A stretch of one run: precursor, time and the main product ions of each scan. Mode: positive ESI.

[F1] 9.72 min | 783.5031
"ProductMz","intensity"
"184.077","18"
"315.197","9"
"335.258","4"
"355.264","14"
"403.283","100"
"404.287","23"
"491.265","26"
"492.266","12"
"507.260","12"
"519.296","6"
"533.279","10"
"780.550","7"

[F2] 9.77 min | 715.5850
"ProductMz","intensity"
"231.140","4"
"306.273","5"
"335.257","100"
"336.260","35"
"339.288","5"
"397.227","5"
"401.276","5"
"403.281","32"
"404.286","7"

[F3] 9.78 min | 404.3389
"ProductMz","intensity"
"103.056","5"
"120.080","100"
"121.061","6"
"121.081","5"
"149.057","7"
"166.086","18"
"167.088","5"
"215.178","5"
"401.375","4"

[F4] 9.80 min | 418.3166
"ProductMz","intensity"
"107.085","8"
"108.045","13"
"109.100","6"
"121.101","6"
"135.117","11"
"136.040","100"
"137.043","8"
"152.034","34"
"153.038","4"
"154.050","24"
"164.031","4"
"180.029","12"
"192.063","5"
"204.068","12"
"206.082","5"
"208.062","5"
"218.082","15"
"222.075","7"
"232.099","17"
"236.093","11"
"246.112","13"
"250.110","9"
"264.125","13"
"278.141","4"
"288.163","5"
"292.158","4"
"334.202","4"
"400.282","13"

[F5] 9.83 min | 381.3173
"ProductMz","intensity"
"81.071","6"
"95.051","49"
"98.976","11"
"103.037","6"
"107.049","10"
"109.066","6"
"109.100","21"
"110.104","7"
"111.117","8"
"113.059","100"
"117.069","8"
"121.103","8"
"123.087","8"
"123.115","9"
"133.101","9"
"135.081","8"
"149.086","7"
"151.146","8"
"168.175","6"
"173.133","8"
"175.043","6"
"197.067","6"
"207.173","8"
"265.950","6"
"321.284","11"
"361.269","6"

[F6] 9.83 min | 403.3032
"ProductMz","intensity"
"91.057","32"
"95.049","69"
"113.059","100"
"115.963","46"
"117.960","59"
"120.958","38"
"133.103","34"
"133.972","89"
"148.964","44"
"177.100","34"
"177.980","38"
"245.940","56"
"247.941","32"
"250.856","31"
"269.937","36"
"355.949","30"
"393.985","45"

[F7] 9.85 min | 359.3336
"ProductMz","intensity"
"79.054","8"
"81.069","19"
"82.073","6"
"93.070","11"
"95.068","14"
"95.086","100"
"96.089","6"
"97.100","8"
"109.101","62"
"123.116","23"
"124.120","6"
"137.134","6"
"281.286","8"

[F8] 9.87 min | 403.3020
"ProductMz","intensity"
"95.051","4"
"109.066","9"
"113.059","22"
"114.066","7"
"125.022","5"
"137.060","100"
"138.062","13"
"145.102","6"
"149.095","10"
"151.079","7"
"163.076","14"
"177.092","30"
"178.095","7"
"191.106","10"
"192.111","5"
"225.182","7"
"329.973","4"
"393.967","5"

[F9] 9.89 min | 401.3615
"ProductMz","intensity"
"109.066","5"
"137.060","100"
"138.064","9"
"163.076","10"
"177.092","32"
"178.096","5"
"191.106","12"

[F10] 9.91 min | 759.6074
"ProductMz","intensity"
"184.073","22"
"204.088","5"
"379.284","30"
"380.282","5"
"381.300","13"
"403.284","100"
"404.286","20"
"581.418","4"
"757.539","4"

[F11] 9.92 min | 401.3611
"ProductMz","intensity"
"109.064","5"
"137.060","100"
"138.064","9"
"151.076","4"
"163.076","12"
"177.092","36"
"178.096","4"
"191.108","13"

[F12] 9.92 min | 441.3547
"ProductMz","intensity"
"123.120","5"
"158.035","100"
"159.036","14"
"160.050","14"
"165.090","8"
"176.048","9"
"199.073","17"
"200.080","5"
"213.090","5"
"305.283","56"
"306.282","16"
"422.328","6"

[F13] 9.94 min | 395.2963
"ProductMz","intensity"
"116.983","16"
"118.964","11"
"131.000","23"
"134.996","8"
"139.999","9"
"140.984","9"
"143.002","14"
"145.016","21"
"148.963","19"
"150.958","10"
"157.018","15"
"158.991","8"
"161.010","8"
"167.037","19"
"169.020","8"
"170.997","28"
"173.011","31"
"174.992","100"
"176.992","27"
"177.007","34"
"179.002","10"
"181.051","19"
"185.010","22"
"186.983","8"
"187.026","14"
"189.007","78"
"191.004","18"
"195.063","9"
"199.005","8"
"199.027","16"
"203.024","18"
"209.084","16"
"213.041","13"
"217.036","12"
"313.169","10"
"349.188","8"

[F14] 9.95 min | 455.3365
"ProductMz","intensity"
"165.093","7"
"173.023","100"
"174.026","8"
"175.038","8"
"437.298","5"

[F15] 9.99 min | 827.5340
"ProductMz","intensity"
"254.203","12"
"331.195","21"
"363.307","11"
"372.186","10"
"381.311","78"
"399.331","16"
"407.268","12"
"407.322","21"
"408.321","10"
"409.301","10"
"414.301","19"
"418.295","12"
"440.286","10"
"468.334","10"
"469.332","13"
"519.293","100"
"520.295","39"
"549.258","23"
"550.280","11"

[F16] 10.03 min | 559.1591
"ProductMz","intensity"
"169.099","51"
"208.012","23"
"220.992","30"
"223.061","32"
"224.055","26"
"225.044","54"
"226.046","100"
"227.041","87"
"228.042","30"
"285.006","66"
"286.007","38"
"287.010","71"
"288.005","26"
"299.061","44"
"300.064","64"
"301.062","63"
"302.052","36"
"305.028","23"
"341.061","23"
"355.069","23"
"356.074","26"
"357.064","52"
"358.074","54"
"359.068","28"
"434.365","25"
"557.350","27"

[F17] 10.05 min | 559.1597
"ProductMz","intensity"
"167.055","16"
"223.031","13"
"223.065","55"
"224.067","28"
"225.047","100"
"226.047","36"
"227.040","46"
"267.003","26"
"269.003","16"
"285.012","37"
"286.011","24"
"287.007","66"
"299.059","33"
"300.065","57"
"301.058","92"
"302.061","37"
"303.060","14"
"355.071","39"
"356.065","22"
"357.070","82"
"358.065","35"
"373.094","15"

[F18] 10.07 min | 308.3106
"ProductMz","intensity"
"95.082","38"
"98.058","34"
"112.073","23"
"126.091","18"
"140.106","26"
"154.126","37"
"183.159","20"
"191.183","19"
"192.070","19"
"196.175","20"
"236.213","20"
"252.234","100"

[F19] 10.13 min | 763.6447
"ProductMz","intensity"
"236.163","5"
"250.178","7"
"355.262","5"
"379.283","100"
"380.285","29"
"407.313","51"
"408.315","11"

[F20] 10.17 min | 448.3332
"ProductMz","intensity"
"93.067","7"
"95.085","7"
"121.061","6"
"121.099","8"
"135.119","9"
"149.096","100"
"150.100","6"
"165.095","8"
"189.126","6"
"205.125","13"
"232.098","6"
"237.225","6"
"293.079","7"
"327.276","7"
"387.286","24"

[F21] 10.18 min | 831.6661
"ProductMz","intensity"
"407.313","18"
"447.310","100"
"448.314","27"

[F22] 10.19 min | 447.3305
"ProductMz","intensity"
"95.085","6"
"107.082","5"
"109.101","21"
"121.065","5"
"121.097","5"
"136.035","6"
"139.074","4"
"149.096","100"
"150.102","14"
"161.129","5"
"163.110","4"
"165.090","22"
"175.143","5"
"177.094","5"
"181.046","4"
"189.124","10"
"191.100","7"
"203.178","5"
"204.069","6"
"204.117","5"
"219.097","5"
"272.801","5"
"327.267","8"
"366.314","4"
"375.337","5"
"387.286","27"
"388.285","5"
"444.275","6"

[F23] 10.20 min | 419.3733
"ProductMz","intensity"
"136.050","10"
"137.060","100"
"138.065","18"
"149.097","5"
"150.069","5"
"152.033","4"
"163.076","15"
"177.091","89"
"178.094","13"
"191.107","30"
"255.213","5"
"400.336","7"

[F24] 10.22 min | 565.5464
"ProductMz","intensity"
"95.085","11"
"97.063","5"
"97.100","10"
"107.085","7"
"109.102","13"
"111.080","5"
"111.117","6"
"121.100","22"
"123.118","7"
"125.095","6"
"135.116","23"
"137.132","5"
"139.111","16"
"149.132","21"
"151.152","4"
"153.126","16"
"163.146","15"
"165.166","8"
"167.142","6"
"177.164","14"
"181.159","11"
"191.180","10"
"195.174","8"
"205.195","6"
"209.191","5"
"247.242","55"
"248.245","11"
"265.253","100"
"266.257","19"
"283.266","5"
"529.498","11"
"530.497","4"

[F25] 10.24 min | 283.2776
"ProductMz","intensity"
"79.055","8"
"81.069","13"
"83.086","5"
"91.055","20"
"93.070","70"
"95.085","63"
"96.086","5"
"97.064","30"
"97.101","25"
"101.060","7"
"102.091","16"
"105.071","12"
"107.085","100"
"108.085","11"
"109.101","48"
"111.080","37"
"111.113","10"
"113.095","7"
"115.076","6"
"121.100","60"
"122.103","8"
"123.116","11"
"125.097","17"
"130.121","6"
"135.117","71"
"136.120","11"
"139.113","15"
"149.131","45"
"153.126","15"
"162.136","5"
"163.148","19"
"177.160","13"
"191.181","11"
"195.177","6"
"200.203","8"
"247.242","14"

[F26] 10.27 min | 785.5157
"ProductMz","intensity"
"95.091","5"
"161.134","6"
"183.118","5"
"184.073","67"
"185.039","6"
"187.040","5"
"212.967","6"
"241.065","5"
"245.110","8"
"278.244","6"
"307.224","8"
"317.208","17"
"345.270","5"
"355.189","5"
"381.294","17"
"387.202","8"
"391.287","6"
"403.277","11"
"405.298","20"
"441.332","7"
"447.303","9"
"480.015","6"
"485.357","5"
"491.206","14"
"491.265","100"
"492.263","22"
"493.246","11"
"504.283","6"
"507.183","6"
"519.300","10"
"535.291","48"
"536.295","15"
"624.436","6"
"769.421","6"
"783.469","34"
"783.589","9"

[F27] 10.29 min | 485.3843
"ProductMz","intensity"
"121.102","11"
"195.095","10"
"197.072","13"
"322.325","12"
"339.217","12"
"423.193","11"
"483.352","100"

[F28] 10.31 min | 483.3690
"ProductMz","intensity"
"119.992","13"
"138.058","16"
"157.987","12"
"227.108","13"
"228.234","18"
"237.106","14"
"285.208","13"
"481.368","100"

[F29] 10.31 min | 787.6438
"ProductMz","intensity"
"184.075","11"
"403.280","6"
"405.297","100"
"406.301","20"
"407.311","6"
"491.266","4"
"785.480","11"

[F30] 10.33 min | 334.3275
"ProductMz","intensity"
"79.054","27"
"82.068","26"
"93.070","39"
"95.049","37"
"95.085","100"
"97.066","45"
"98.057","61"
"105.067","33"
"107.084","50"
"109.101","63"
"110.058","67"
"112.110","35"
"119.089","35"
"123.118","36"
"124.075","39"
"126.093","71"
"135.117","74"
"137.132","50"
"138.095","39"
"140.106","52"
"146.107","37"
"151.114","54"
"151.149","27"
"152.110","46"
"166.121","57"
"168.139","26"
"180.183","35"
"181.139","39"
"182.148","84"
"194.155","27"
"210.223","33"
"218.872","36"
"236.880","57"
"252.238","28"
"261.219","50"
"278.247","37"

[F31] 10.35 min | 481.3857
"ProductMz","intensity"
"125.095","82"
"149.100","99"
"163.143","82"
"179.036","84"
"208.007","81"
"254.918","89"
"300.071","100"
"409.197","82"

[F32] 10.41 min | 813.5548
"ProductMz","intensity"
"85.025","9"
"121.098","12"
"184.072","22"
"204.109","8"
"261.220","11"
"262.265","8"
"313.288","11"
"317.178","8"
"337.279","10"
"405.297","54"
"406.307","17"
"433.330","15"
"519.295","100"
"520.302","40"
"535.288","57"
"536.285","17"
"537.303","10"
"651.462","15"
"703.423","8"
"811.472","9"
"811.521","9"

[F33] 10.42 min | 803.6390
"ProductMz","intensity"
"361.273","4"
"405.297","82"
"406.303","15"
"421.293","100"
"422.297","23"
"423.301","4"

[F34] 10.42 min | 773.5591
"ProductMz","intensity"
"93.069","9"
"105.069","6"
"107.086","8"
"119.087","15"
"121.102","14"
"133.101","14"
"135.115","8"
"145.101","11"
"147.118","14"
"157.104","6"
"159.116","13"
"161.132","16"
"169.098","7"
"173.136","15"
"175.150","9"
"184.071","8"
"187.149","6"
"231.213","10"
"241.192","21"
"257.189","10"
"259.206","43"
"260.216","16"
"261.217","13"
"315.236","8"
"333.241","42"
"334.241","11"
"335.257","100"
"336.260","6"
"367.227","7"
"405.299","12"
"519.418","8"
"593.449","13"
"594.448","7"
"611.467","76"
"612.467","37"
"613.472","13"

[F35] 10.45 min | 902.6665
"ProductMz","intensity"
"339.267","14"
"340.274","5"
"355.264","6"
"357.279","11"
"406.311","4"
"492.311","100"
"493.316","29"

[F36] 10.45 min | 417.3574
"ProductMz","intensity"
"95.047","5"
"107.080","5"
"119.086","8"
"133.100","7"
"137.060","9"
"145.098","6"
"147.119","16"
"159.117","9"
"161.132","16"
"169.081","5"
"173.134","14"
"185.132","6"
"188.149","4"
"189.008","6"
"199.150","5"
"203.021","6"
"255.211","100"
"256.217","11"
"257.221","5"
"273.223","56"
"274.231","6"
"415.284","4"
"417.354","6"

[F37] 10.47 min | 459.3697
"ProductMz","intensity"
"137.093","7"
"149.097","5"
"164.085","7"
"165.091","100"
"166.095","13"
"177.090","7"
"199.110","4"
"203.109","5"
"205.123","15"
"231.134","7"
"413.341","6"

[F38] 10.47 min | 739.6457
"ProductMz","intensity"
"306.279","11"
"307.278","5"
"340.201","4"
"381.297","100"
"382.300","21"

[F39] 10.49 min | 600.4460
"ProductMz","intensity"
"119.085","7"
"121.102","6"
"133.101","6"
"143.086","5"
"145.101","9"
"147.081","5"
"151.076","6"
"157.102","9"
"159.118","10"
"163.111","9"
"165.091","42"
"171.116","7"
"181.122","12"
"183.119","6"
"185.132","6"
"197.133","7"
"203.143","31"
"207.137","9"
"211.148","7"
"221.155","100"
"222.157","11"
"234.164","8"
"247.170","15"
"287.202","14"
"299.202","8"
"300.207","6"
"313.216","6"
"325.221","10"
"327.229","5"
"340.240","14"
"341.244","5"
"352.241","11"
"365.248","7"
"427.285","7"
"440.290","10"
"520.354","5"

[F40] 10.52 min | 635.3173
"ProductMz","intensity"
"143.083","5"
"161.140","6"
"163.113","9"
"181.123","5"
"221.158","5"
"313.215","5"
"339.251","5"
"369.346","7"
"393.294","5"
"447.222","5"
"473.144","5"
"473.200","11"
"474.196","8"
"487.203","5"
"488.208","6"
"501.228","11"
"519.204","6"
"529.235","5"
"530.224","5"
"547.231","7"
"547.275","18"
"548.268","5"
"575.164","6"
"575.265","100"
"576.270","38"
"577.274","14"
"579.266","6"
"604.254","5"
"607.289","24"
"608.294","8"
"633.356","5"
"633.473","10"

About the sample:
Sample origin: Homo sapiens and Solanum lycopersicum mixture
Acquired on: maXis
Preparation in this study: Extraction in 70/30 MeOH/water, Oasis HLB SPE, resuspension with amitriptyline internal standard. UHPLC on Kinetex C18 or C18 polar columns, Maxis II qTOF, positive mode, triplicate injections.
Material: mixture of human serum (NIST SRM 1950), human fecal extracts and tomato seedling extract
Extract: 70/30 methanol/water, SPE Oasis HLB
Serum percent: 25
Dataset: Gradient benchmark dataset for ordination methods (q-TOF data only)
